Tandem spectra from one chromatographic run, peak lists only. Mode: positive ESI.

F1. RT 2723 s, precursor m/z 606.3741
|Product m/z|Abundance|
|:---|:---|
|133.0630|10|
|177.2282|8|
|221.2449|15|
|229.7440|16|
|251.8560|19|
|265.2053|7|
|273.9702|14|
|339.4142|7|
|355.0975|10|
|376.7541|6|
|377.3891|11|
|383.2220|7|
|472.3296|16|
|473.0350|13|
|481.1860|100|
|482.0439|14|
|562.2463|8|
|584.3039|9|

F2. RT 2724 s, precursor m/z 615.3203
|Product m/z|Abundance|
|:---|:---|
|251.8250|3|
|273.8838|3|
|295.6915|4|
|339.3825|2|
|376.7888|3|
|398.7774|3|
|420.9281|3|
|481.1030|20|
|482.0772|3|
|553.0165|2|
|562.2604|3|
|584.3277|2|
|597.2110|2|
|606.1286|100|
|607.1478|13|

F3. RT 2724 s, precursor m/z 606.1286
|Product m/z|Abundance|
|:---|:---|
|133.1409|7|
|229.8085|20|
|243.2763|8|
|265.2838|5|
|309.2777|5|
|339.3421|8|
|354.9390|12|
|376.8825|15|
|383.2561|4|
|398.7354|7|
|436.8451|4|
|472.4129|16|
|473.0578|5|
|480.8604|100|
|481.5456|28|
|562.0851|11|
|564.4722|5|
|584.1336|20|

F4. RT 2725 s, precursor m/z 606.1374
|Product m/z|Abundance|
|:---|:---|
|177.1488|14|
|207.9071|7|
|221.2374|16|
|243.2901|6|
|265.2444|8|
|273.7573|18|
|295.7820|10|
|353.3128|6|
|354.7706|17|
|376.8768|14|
|383.2367|7|
|421.0544|7|
|458.9507|5|
|472.4975|33|
|481.1012|100|
|561.8401|8|
|583.9106|13|
|584.6538|9|

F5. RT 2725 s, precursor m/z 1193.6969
|Product m/z|Abundance|
|:---|:---|
|309.2477|53|
|339.1656|51|
|355.2905|55|
|383.3765|28|
|397.4365|31|
|441.3098|100|
|485.2320|34|
|529.5612|43|
|617.3483|29|
|661.4578|52|
|705.4798|34|
|911.2088|33|
|912.4767|36|
|943.7789|49|
|944.8144|49|
|955.4609|30|
|1105.7775|30|
|1149.7861|65|

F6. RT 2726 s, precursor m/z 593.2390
|Product m/z|Abundance|
|:---|:---|
|177.2011|11|
|199.2326|11|
|221.2407|15|
|243.1786|6|
|251.7740|18|
|265.2063|10|
|319.6963|10|
|341.8914|23|
|357.2472|13|
|363.9773|26|
|385.7551|9|
|436.6821|6|
|472.2671|30|
|480.8902|100|
|481.5378|24|
|527.1732|6|
|549.0815|17|
|571.1599|13|

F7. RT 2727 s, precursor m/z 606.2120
|Product m/z|Abundance|
|:---|:---|
|133.1611|8|
|177.0956|4|
|199.1852|5|
|221.1526|9|
|265.1906|5|
|273.7103|9|
|332.8091|4|
|339.2510|4|
|354.6876|4|
|376.8579|13|
|383.3607|5|
|398.9994|8|
|472.5433|19|
|480.9768|100|
|481.9867|8|
|561.9387|4|
|562.6539|5|
|584.2219|15|

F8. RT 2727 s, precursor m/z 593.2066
|Product m/z|Abundance|
|:---|:---|
|177.1486|16|
|221.1897|17|
|229.7447|20|
|243.1578|7|
|251.7345|18|
|265.2013|8|
|273.7312|17|
|313.3197|15|
|319.6806|14|
|341.8522|29|
|357.3506|14|
|363.9213|26|
|385.8574|11|
|472.3092|15|
|481.0226|100|
|482.0271|9|
|549.0953|23|
|571.0173|11|

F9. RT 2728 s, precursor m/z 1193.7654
|Product m/z|Abundance|
|:---|:---|
|265.2552|34|
|309.3331|37|
|353.3271|84|
|397.3325|47|
|485.3956|57|
|573.4420|48|
|705.5540|47|
|735.2369|36|
|779.4886|35|
|793.4998|42|
|797.6123|35|
|837.5168|34|
|943.5433|60|
|944.7658|37|
|1105.7252|35|
|1106.8354|31|
|1149.7224|100|
|1178.9893|49|

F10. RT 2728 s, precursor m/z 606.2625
|Product m/z|Abundance|
|:---|:---|
|133.1745|11|
|177.1681|11|
|207.9854|11|
|221.1413|16|
|229.7810|25|
|265.2515|10|
|339.3709|8|
|354.6668|9|
|355.4279|7|
|376.9606|21|
|383.3695|9|
|398.8465|12|
|472.5278|41|
|480.9191|100|
|481.5692|55|
|562.2619|18|
|583.9902|8|
|584.6194|12|

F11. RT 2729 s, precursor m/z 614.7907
|Product m/z|Abundance|
|:---|:---|
|133.1383|3|
|221.2085|4|
|229.8339|6|
|251.7814|5|
|273.7992|6|
|355.1725|5|
|376.7070|5|
|383.3404|3|
|399.4832|3|
|420.9477|6|
|472.2967|5|
|481.1811|47|
|562.1367|7|
|584.2556|5|
|597.6940|5|
|605.9522|100|
|606.6677|47|
|607.6383|3|

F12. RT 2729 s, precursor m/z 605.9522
|Product m/z|Abundance|
|:---|:---|
|133.0979|8|
|221.1046|19|
|251.7558|11|
|265.1931|6|
|309.2811|6|
|317.6674|6|
|339.3387|5|
|354.8963|7|
|377.0105|9|
|383.3759|6|
|398.7575|6|
|420.8521|6|
|472.3269|11|
|472.9565|8|
|481.0475|100|
|482.0330|6|
|561.9277|12|
|583.9144|9|

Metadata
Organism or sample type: Natrarchaeobius haloalkaliphilus
MS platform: LTQ XL
Preparation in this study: Freeze-dried biomass extracted by modified Bligh-Dyer, redissolved in hexane:isopropanol:water, analysed by normal-phase HPLC-ion trap MS (LTQ XL).
This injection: material: archaeal biomass lipid extract; setting: hypersaline lake isolate
Dataset: Lipidome of archaea From Hypersaline Lakes2
Tags: amylolytic natronoarchaea, sulfur-respiring haloarchaea, hypersaline lakes, lipids, archaea
